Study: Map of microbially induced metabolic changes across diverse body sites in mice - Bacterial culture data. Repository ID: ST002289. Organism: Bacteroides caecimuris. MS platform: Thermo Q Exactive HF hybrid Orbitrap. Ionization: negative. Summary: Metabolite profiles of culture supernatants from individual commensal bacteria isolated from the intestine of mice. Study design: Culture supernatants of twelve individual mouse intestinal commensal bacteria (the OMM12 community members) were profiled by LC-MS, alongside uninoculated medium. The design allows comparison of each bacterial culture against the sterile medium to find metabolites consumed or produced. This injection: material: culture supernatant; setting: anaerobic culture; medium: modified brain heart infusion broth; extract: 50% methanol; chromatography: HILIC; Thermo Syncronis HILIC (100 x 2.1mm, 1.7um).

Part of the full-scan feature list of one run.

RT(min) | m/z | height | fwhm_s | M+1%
8.73 | 273.155 | 6.7e4 | 3 | -
8.73 | 301.161 | 3.3e4 | 2 | -
8.73 | 331.161 | 2.9e4 | 3 | -
8.74 | 621.198 | 1.7e4 | 3 | -
8.74 | 210.949 | 1.6e4 | 4 | -
8.76 | 229.936 | 8.3e4 | 3 | -
8.76 | 292.922 | 6.4e4 | 3 | -
8.76 | 226.829 | 5.7e4 | 3 | -
8.76 | 347.155 | 4.6e4 | 2 | -
8.76 | 188.941 | 4.5e4 | 3 | -
8.76 | 243.930 | 4.0e4 | 3 | -
8.76 | 203.103 | 3.5e4 | 2 | -
8.76 | 288.130 | 2.6e4 | 3 | -
8.76 | 395.239 | 2.5e4 | 4 | -
8.76 | 185.946 | 1.7e4 | 4 | -
8.76 | 186.933 | 1.6e4 | 4 | -
8.76 | 101.024 | 1.6e4 | 8 | -
8.77 | 194.899 | 1.1e5 | 4 | -
8.77 | 260.124 | 9.0e4 | 3 | -
8.77 | 61.988 | 8.7e4 | 4 | -
8.77 | 88.988 | 7.3e4 | 5 | -
8.77 | 216.927 | 6.5e4 | 4 | -
8.77 | 202.119 | 6.4e4 | 3 | -
8.77 | 296.819 | 5.0e4 | 3 | -
8.77 | 190.017 | 3.3e4 | 6 | -
8.77 | 180.930 | 2.9e4 | 5 | -
8.77 | 237.896 | 2.4e4 | 3 | -
8.77 | 504.145 | 2.4e4 | 5 | 21
8.77 | 287.993 | 2.2e4 | 4 | -
8.77 | 129.019 | 2.2e4 | 6 | -
8.77 | 241.891 | 2.0e4 | 6 | -
8.77 | 382.074 | 2.0e4 | 4 | -
8.77 | 251.876 | 1.9e4 | 3 | -
8.77 | 224.881 | 1.9e4 | 3 | -
8.77 | 375.150 | 1.9e4 | 2 | -
8.77 | 80.963 | 1.7e4 | 4 | -
8.77 | 157.930 | 1.7e4 | 4 | -
8.77 | 314.904 | 1.6e4 | 3 | -
8.77 | 186.964 | 1.5e4 | 3 | -
8.77 | 179.884 | 1.4e4 | 3 | -
8.77 | 390.868 | 1.4e4 | 5 | -
8.77 | 227.936 | 1.3e4 | 3 | -
8.77 | 386.275 | 1.3e4 | 3 | -
8.78 | 147.029 | 1.2e5 | 6 | 4
8.78 | 208.916 | 7.5e4 | 5 | -
8.78 | 161.045 | 6.0e4 | 9 | 6
8.78 | 278.897 | 4.8e4 | 4 | -
8.78 | 216.853 | 4.0e4 | 5 | -
8.78 | 112.040 | 3.8e4 | 6 | -
8.78 | 145.014 | 2.8e4 | 6 | -
8.78 | 180.921 | 1.4e4 | 4 | -
8.78 | 306.967 | 1.4e4 | 4 | -
8.78 | 119.975 | 1.4e4 | 8 | -
8.78 | 330.869 | 1.3e4 | 3 | -
8.78 | 402.197 | 1.3e4 | 3 | -
8.79 | 165.018 | 8.3e4 | 8 | 9
8.79 | 251.912 | 7.2e4 | 6 | -
8.79 | 296.064 | 5.4e4 | 7 | 11
8.79 | 57.975 | 5.3e4 | 8 | -
8.79 | 304.912 | 3.9e4 | 6 | -
8.79 | 242.942 | 3.8e4 | 9 | -
8.79 | 207.050 | 2.9e4 | 9 | -
8.79 | 215.066 | 2.4e4 | 7 | -
8.79 | 149.045 | 2.0e4 | 7 | -
8.79 | 531.192 | 2.0e4 | 4 | 21
8.79 | 403.134 | 1.9e4 | 6 | 18
8.79 | 549.177 | 1.9e4 | 2 | -
8.79 | 550.189 | 1.7e4 | 3 | -
8.79 | 248.908 | 1.5e4 | 5 | -
8.79 | 503.208 | 1.4e4 | 3 | -
8.80 | 178.948 | 7.7e4 | 7 | -
8.80 | 275.123 | 6.8e4 | 3 | -
8.80 | 132.867 | 4.4e4 | 3 | -
8.80 | 114.934 | 4.1e4 | 29 | -
8.80 | 134.864 | 2.5e4 | 3 | -
8.80 | 121.029 | 1.8e4 | 9 | -
8.80 | 134.865 | 1.6e4 | 4 | -
8.81 | 100.925 | 2.3e4 | 7 | -
8.83 | 117.928 | 9.6e4 | 70 | -
8.83 | 171.910 | 7.1e4 | 12 | -
8.83 | 282.156 | 4.4e4 | 3 | 12
8.83 | 96.987 | 3.0e4 | 7 | -
8.83 | 174.999 | 1.3e4 | 7 | -
8.84 | 301.198 | 2.3e4 | 3 | -
8.84 | 118.926 | 2.0e4 | 62 | -
8.85 | 117.919 | 5.0e4 | 5 | -
8.85 | 273.192 | 2.6e4 | 4 | -
8.88 | 188.949 | 2.8e4 | 15 | -
8.88 | 157.967 | 2.2e4 | 27 | -
8.89 | 145.931 | 3.9e4 | 47 | -
8.89 | 160.935 | 1.8e4 | 82 | -
8.89 | 273.977 | 1.8e4 | 24 | 11
8.89 | 115.897 | 1.5e4 | 8 | -
8.89 | 530.292 | 1.4e4 | 2 | -
8.90 | 100.926 | 4.8e4 | 3 | -
8.90 | 176.959 | 1.8e4 | 8 | -
8.90 | 173.962 | 1.3e4 | 25 | -
8.93 | 97.931 | 2.4e4 | 7 | -
8.93 | 146.927 | 1.8e4 | 4 | -
8.93 | 100.914 | 1.8e4 | 6 | -
8.94 | 201.956 | 1.2e5 | 33 | -
8.95 | 243.967 | 1.0e5 | 22 | -
8.95 | 172.946 | 1.9e4 | 19 | -
8.97 | 578.686 | 2.5e4 | 5 | 49
8.98 | 100.926 | 5.6e4 | 8 | -
8.99 | 115.897 | 1.9e4 | 5 | -
9.00 | 100.952 | 2.2e4 | 14 | -
9.02 | 146.927 | 1.9e4 | 5 | -
9.05 | 102.931 | 1.0e5 | 78 | -
9.05 | 183.933 | 6.4e4 | 47 | -
9.05 | 245.946 | 1.6e4 | 33 | -
9.07 | 97.931 | 2.8e4 | 8 | -
9.08 | 100.914 | 2.3e4 | 8 | -
9.09 | 100.926 | 6.0e4 | 3 | -
9.09 | 132.867 | 5.5e4 | 51 | -
9.09 | 134.864 | 3.4e4 | 6 | -
9.09 | 134.865 | 2.2e4 | 6 | -
9.10 | 102.937 | 1.9e4 | 80 | -
9.10 | 61.988 | 1.4e4 | 15 | -
9.12 | 117.924 | 2.4e4 | 30 | -
9.12 | 119.924 | 1.5e4 | 12 | -
9.13 | 97.931 | 3.2e4 | 55 | -
9.13 | 115.897 | 1.9e4 | 8 | -
9.14 | 146.923 | 4.3e4 | 82 | -
9.14 | 101.924 | 1.7e4 | 64 | -
9.16 | 100.926 | 6.7e4 | 5 | -
9.16 | 146.921 | 5.7e4 | 72 | -
9.16 | 101.941 | 3.0e4 | 36 | -
9.17 | 142.928 | 1.0e5 | 91 | -
9.17 | 114.934 | 3.5e4 | 42 | -
9.17 | 129.936 | 3.1e4 | 99 | -
9.17 | 119.924 | 1.5e4 | 8 | -
9.18 | 100.952 | 2.3e4 | 11 | -
9.19 | 116.035 | 2.7e4 | 4 | -
9.19 | 145.926 | 2.1e4 | 85 | -
9.21 | 136.862 | 1.6e4 | 26 | -
9.22 | 100.926 | 6.3e4 | 5 | 6
9.24 | 146.927 | 1.8e4 | 5 | -
9.24 | 158.900 | 1.3e4 | 17 | -
9.26 | 100.926 | 5.6e4 | 3 | -
9.26 | 100.952 | 2.3e4 | 8 | -
9.28 | 100.914 | 2.2e4 | 14 | -
9.28 | 115.897 | 1.7e4 | 5 | -
9.28 | 83.930 | 1.5e4 | 25 | -
9.32 | 115.897 | 1.4e4 | 4 | -
9.32 | 158.900 | 1.2e4 | 22 | -
9.33 | 119.924 | 1.6e4 | 15 | -
9.37 | 100.914 | 2.1e4 | 6 | -
9.38 | 115.897 | 1.8e4 | 11 | -
9.40 | 100.926 | 6.0e4 | 9 | -
9.40 | 117.924 | 2.2e4 | 52 | -
9.40 | 155.873 | 1.3e4 | 37 | -
9.43 | 96.969 | 7.2e4 | 14 | -
9.43 | 100.952 | 2.1e4 | 10 | -
9.43 | 115.943 | 2.0e4 | 19 | -
9.46 | 135.894 | 6.9e4 | 99 | -
9.47 | 146.927 | 2.1e4 | 25 | -
9.47 | 115.897 | 1.8e4 | 11 | -
9.48 | 189.920 | 3.0e4 | 87 | -
9.52 | 100.926 | 5.5e4 | 3 | -
9.52 | 87.008 | 4.2e4 | 134 | -
9.52 | 83.930 | 1.3e4 | 10 | -
9.53 | 101.941 | 2.8e4 | 17 | -
9.55 | 100.914 | 2.0e4 | 12 | -
9.55 | 119.924 | 1.4e4 | 3 | -
9.56 | 224.802 | 1.9e4 | 71 | -
9.56 | 179.891 | 1.3e4 | 81 | -
9.57 | 200.858 | 1.9e4 | 20 | -
9.57 | 100.952 | 1.8e4 | 8 | -
9.64 | 137.891 | 2.0e4 | 96 | -
9.64 | 136.892 | 1.5e4 | 89 | -
9.64 | 174.925 | 1.3e4 | 96 | -
9.65 | 116.035 | 3.2e4 | 27 | 5
9.69 | 96.969 | 4.1e4 | 15 | -
9.70 | 119.924 | 1.3e4 | 14 | -
9.71 | 132.900 | 3.0e4 | 104 | -
9.71 | 179.055 | 1.9e4 | 5 | -
9.71 | 100.914 | 1.9e4 | 6 | -
9.71 | 115.897 | 1.7e4 | 9 | -
9.72 | 116.035 | 3.2e4 | 18 | -
9.72 | 83.930 | 1.3e4 | 12 | -
9.74 | 121.904 | 1.4e4 | 99 | -
9.75 | 119.907 | 4.7e4 | 101 | -
9.75 | 312.835 | 4.1e4 | 66 | -
9.75 | 146.927 | 1.7e4 | 11 | -
9.77 | 100.926 | 5.3e4 | 14 | -
9.77 | 328.808 | 3.5e4 | 73 | 22
9.77 | 145.931 | 1.9e4 | 12 | -
9.83 | 114.934 | 2.5e4 | 10 | -
9.86 | 101.941 | 2.7e4 | 10 | -
9.89 | 331.106 | 1.7e4 | 37 | -
9.89 | 115.897 | 1.5e4 | 19 | -
9.89 | 179.055 | 1.3e4 | 3 | -
9.90 | 146.927 | 1.5e4 | 8 | -
9.91 | 96.969 | 2.9e4 | 20 | -
9.94 | 100.914 | 1.6e4 | 14 | -
9.95 | 145.931 | 1.6e4 | 5 | -
9.96 | 195.050 | 1.4e4 | 55 | -
9.98 | 100.926 | 4.4e4 | 16 | -
9.98 | 101.941 | 2.0e4 | 6 | -
